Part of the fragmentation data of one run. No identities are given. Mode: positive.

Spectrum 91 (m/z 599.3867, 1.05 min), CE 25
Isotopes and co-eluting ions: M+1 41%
115.8898; 105 | 137.8278; 78 | 184.1683; 96 | 212.0037; 69 | 216.1237; 122 | 266.8376; 68 | 372.7080; 80 | 573.1529; 76 | 597.8242; 80 | 599.3903; 1000

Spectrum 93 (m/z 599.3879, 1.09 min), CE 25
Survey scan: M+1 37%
102.0896; 40 | 182.9216; 34 | 184.1693; 85 | 186.9840; 43 | 216.1209; 78 | 298.2020; 62 | 307.8914; 34 | 310.1888; 35 | 318.8867; 40 | 381.2720; 41 | 411.1828; 39 | 599.3878; 1000

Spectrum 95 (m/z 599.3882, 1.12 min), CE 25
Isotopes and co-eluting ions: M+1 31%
102.0917; 89 | 147.1340; 38 | 155.1643; 40 | 180.9505; 45 | 184.1693; 70 | 216.1224; 97 | 225.8760; 43 | 229.1788; 45 | 234.2779; 43 | 298.2010; 107 | 329.1918; 38 | 385.2705; 64 | 590.4346; 45 | 599.3888; 1000

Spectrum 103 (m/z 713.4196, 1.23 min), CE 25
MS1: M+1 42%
101.0429; 71 | 103.8999; 77 | 144.9108; 63 | 216.1232; 482 | 221.0550; 66 | 298.2015; 288 | 326.7076; 67 | 463.4947; 71 | 467.3301; 78 | 499.3031; 143 | 522.8039; 69 | 654.7023; 66 | 713.4211; 1000

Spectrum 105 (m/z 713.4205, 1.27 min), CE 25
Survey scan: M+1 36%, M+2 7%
123.1161; 47 | 202.1048; 37 | 216.1225; 370 | 231.8419; 32 | 285.1812; 42 | 298.2014; 175 | 328.9684; 32 | 420.9044; 30 | 469.9129; 28 | 499.3007; 129 | 558.9771; 33 | 713.4205; 1000

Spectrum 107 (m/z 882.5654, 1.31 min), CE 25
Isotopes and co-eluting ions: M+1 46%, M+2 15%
121.0477; 58 | 154.1985; 61 | 184.1697; 71 | 216.9731; 60 | 247.9705; 76 | 365.4208; 53 | 402.2438; 59 | 419.0482; 54 | 441.4551; 61 | 461.0609; 70 | 882.5659; 1000

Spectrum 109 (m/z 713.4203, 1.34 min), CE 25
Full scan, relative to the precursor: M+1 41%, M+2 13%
116.1385; 21 | 174.8290; 23 | 216.1224; 340 | 216.7992; 20 | 217.1281; 25 | 231.7497; 19 | 244.7560; 22 | 246.0674; 20 | 252.2780; 21 | 298.2017; 176 | 299.2022; 27 | 425.3294; 22 | 448.0731; 22 | 451.7723; 24 | 469.5458; 23 | 483.5680; 23 | 499.3032; 101 | 500.3036; 35 | 508.6190; 25 | 568.5320; 21 | 639.1906; 22 | 688.1428; 27 | 713.4209; 1000

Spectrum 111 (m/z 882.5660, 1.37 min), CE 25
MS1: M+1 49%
137.0486; 66 | 184.1693; 79 | 212.8315; 78 | 755.3929; 69 | 882.5652; 1000

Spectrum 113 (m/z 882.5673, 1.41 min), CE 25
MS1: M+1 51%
120.0756; 84 | 153.9174; 91 | 156.9086; 78 | 182.2220; 84 | 192.1808; 81 | 277.1606; 113 | 385.2722; 129 | 407.1486; 87 | 581.3851; 151 | 599.5794; 77 | 617.3118; 100 | 882.5646; 1000

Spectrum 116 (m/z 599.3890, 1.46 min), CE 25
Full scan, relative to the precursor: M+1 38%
157.1495; 103 | 219.1561; 109 | 228.2322; 94 | 230.7501; 100 | 231.1733; 107 | 238.2623; 107 | 242.1593; 88 | 444.1740; 116 | 444.6830; 178 | 480.9253; 97 | 483.7025; 122 | 502.0613; 97 | 562.6949; 112 | 599.3900; 1000

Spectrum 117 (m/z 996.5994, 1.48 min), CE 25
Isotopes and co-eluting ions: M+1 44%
116.9194; 134 | 124.8569; 148 | 195.7950; 149 | 216.1224; 198 | 385.2836; 157 | 565.1331; 148 | 625.7457; 152 | 646.1822; 155 | 763.0463; 204 | 768.2644; 206 | 976.6233; 170 | 996.5997; 1000

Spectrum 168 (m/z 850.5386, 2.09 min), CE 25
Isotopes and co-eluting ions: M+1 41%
109.0193; 125 | 116.9405; 147 | 119.1236; 126 | 157.1087; 171 | 173.7936; 137 | 199.1655; 119 | 321.0056; 141 | 334.7009; 135 | 349.2376; 132 | 562.5791; 122 | 598.4108; 133 | 608.7402; 120 | 768.4488; 204 | 848.9150; 144 | 850.5396; 1000

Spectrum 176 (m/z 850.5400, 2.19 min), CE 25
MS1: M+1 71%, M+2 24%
157.9117; 120 | 217.2397; 116 | 248.9191; 141 | 256.0750; 135 | 458.2799; 166 | 556.2662; 138 | 768.4745; 324 | 769.8370; 122 | 850.5404; 1000

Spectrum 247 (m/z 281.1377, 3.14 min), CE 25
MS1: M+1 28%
124.9771; 265 | 135.0807; 645 | 179.1895; 265 | 237.1524; 285 | 281.1394; 1000

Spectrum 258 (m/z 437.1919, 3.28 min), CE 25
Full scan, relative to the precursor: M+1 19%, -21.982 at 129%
106.8636; 99 | 111.9662; 107 | 133.0061; 89 | 230.8727; 85 | 302.2004; 98 | 320.2609; 95 | 348.9396; 95 | 425.8215; 104 | 437.1931; 1000

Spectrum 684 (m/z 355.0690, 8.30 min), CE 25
135.0958; 214 | 139.8560; 203 | 140.9638; 195 | 188.8868; 196 | 345.0663; 354 | 355.0695; 1000

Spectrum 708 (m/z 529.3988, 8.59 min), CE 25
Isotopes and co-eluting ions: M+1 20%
112.0256; 42 | 184.0731; 1000 | 235.1382; 54 | 279.8827; 54 | 290.1896; 47 | 296.6870; 54 | 348.3479; 49 | 408.4891; 37 | 442.7993; 55 | 529.3980; 329

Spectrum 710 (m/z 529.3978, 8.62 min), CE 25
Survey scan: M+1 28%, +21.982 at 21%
128.0853; 26 | 148.0036; 25 | 163.0520; 24 | 184.0732; 1000 | 529.3986; 408

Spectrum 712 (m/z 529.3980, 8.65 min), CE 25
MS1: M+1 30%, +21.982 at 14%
154.8671; 19 | 169.8389; 17 | 184.0732; 1000 | 201.0403; 19 | 286.9093; 22 | 529.3992; 367

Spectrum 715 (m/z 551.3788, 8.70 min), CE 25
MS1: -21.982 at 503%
142.0573; 273 | 153.8531; 229 | 158.0670; 237 | 169.8782; 227 | 195.0401; 213 | 200.0286; 223 | 214.8152; 203 | 412.2485; 199 | 423.8036; 200 | 492.3097; 405 | 551.3792; 1000

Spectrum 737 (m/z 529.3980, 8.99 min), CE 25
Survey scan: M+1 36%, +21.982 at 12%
104.1067; 307 | 131.9807; 45 | 146.1898; 46 | 184.0731; 826 | 185.0763; 47 | 193.0144; 43 | 193.1150; 41 | 231.2097; 51 | 249.2538; 47 | 259.1964; 46 | 261.0423; 41 | 422.2950; 56 | 429.2115; 43 | 436.3973; 44 | 488.9668; 44 | 505.4498; 49 | 527.5135; 50 | 529.3981; 1000

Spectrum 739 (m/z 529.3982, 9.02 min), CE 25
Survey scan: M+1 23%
104.1066; 286 | 184.0731; 558 | 243.8696; 8 | 321.0747; 9 | 346.3372; 12 | 402.3951; 9 | 511.3872; 73 | 529.3985; 1000

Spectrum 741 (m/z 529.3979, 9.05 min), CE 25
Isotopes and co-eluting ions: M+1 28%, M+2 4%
104.1067; 329 | 184.0731; 591 | 185.0770; 8 | 258.1100; 15 | 346.3314; 15 | 511.3881; 84 | 512.3928; 7 | 529.3989; 1000

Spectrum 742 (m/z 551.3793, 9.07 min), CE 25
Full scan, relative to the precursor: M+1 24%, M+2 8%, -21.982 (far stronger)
104.1066; 503 | 146.9797; 49 | 274.8932; 43 | 286.2258; 40 | 292.6792; 45 | 346.3249; 38 | 378.6757; 38 | 471.8123; 35 | 491.2903; 61 | 492.3062; 792 | 493.3100; 179 | 524.2784; 41 | 551.3798; 1000

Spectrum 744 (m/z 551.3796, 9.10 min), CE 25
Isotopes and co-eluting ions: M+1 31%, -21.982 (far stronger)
104.1066; 404 | 113.0549; 27 | 132.0699; 22 | 146.9813; 40 | 273.1213; 24 | 295.8314; 24 | 343.8292; 21 | 343.8508; 22 | 346.3351; 29 | 492.3068; 672 | 493.3121; 124 | 496.1310; 26 | 551.3800; 1000

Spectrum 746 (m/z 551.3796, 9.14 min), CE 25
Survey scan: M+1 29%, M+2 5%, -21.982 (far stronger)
104.1068; 508 | 137.8347; 24 | 146.9817; 65 | 487.2520; 24 | 491.3043; 33 | 492.3079; 677 | 493.3103; 173 | 551.3811; 1000

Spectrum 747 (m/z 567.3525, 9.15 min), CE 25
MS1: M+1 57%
104.1064; 634 | 129.0150; 212 | 170.0279; 257 | 227.0187; 222 | 245.1122; 219 | 425.5121; 254 | 508.2782; 306 | 567.3559; 1000

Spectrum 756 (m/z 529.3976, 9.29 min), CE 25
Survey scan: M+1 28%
104.1066; 344 | 184.0730; 538 | 214.1247; 12 | 258.1111; 16 | 292.3461; 9 | 346.3275; 23 | 472.2962; 11 | 495.0164; 10 | 500.7634; 12 | 511.3878; 97 | 529.3986; 1000

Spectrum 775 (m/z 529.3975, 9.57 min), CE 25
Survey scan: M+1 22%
104.1070; 349 | 157.9620; 71 | 184.0730; 475 | 198.9344; 67 | 276.9520; 67 | 314.1331; 75 | 529.3990; 1000

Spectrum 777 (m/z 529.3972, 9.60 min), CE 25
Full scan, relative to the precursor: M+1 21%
104.1071; 308 | 184.0728; 746 | 240.2837; 83 | 274.1176; 83 | 463.2263; 92 | 472.7372; 99 | 529.3969; 1000

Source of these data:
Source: Hevea spruceana
Instrument: Thermo LTQ XL
Method: positive mode, reversed phase C18
Material: latex
Sample: species: H. spruceana; chromatography: Reversed phase; CERI L-column3 C18 Metal-Free column (100 x 2mm, 2µm); sample source: Latex
Dataset: Comprehensive lipidomic analysis of six Hevea species and varieties related to latex biosynthesis
Repository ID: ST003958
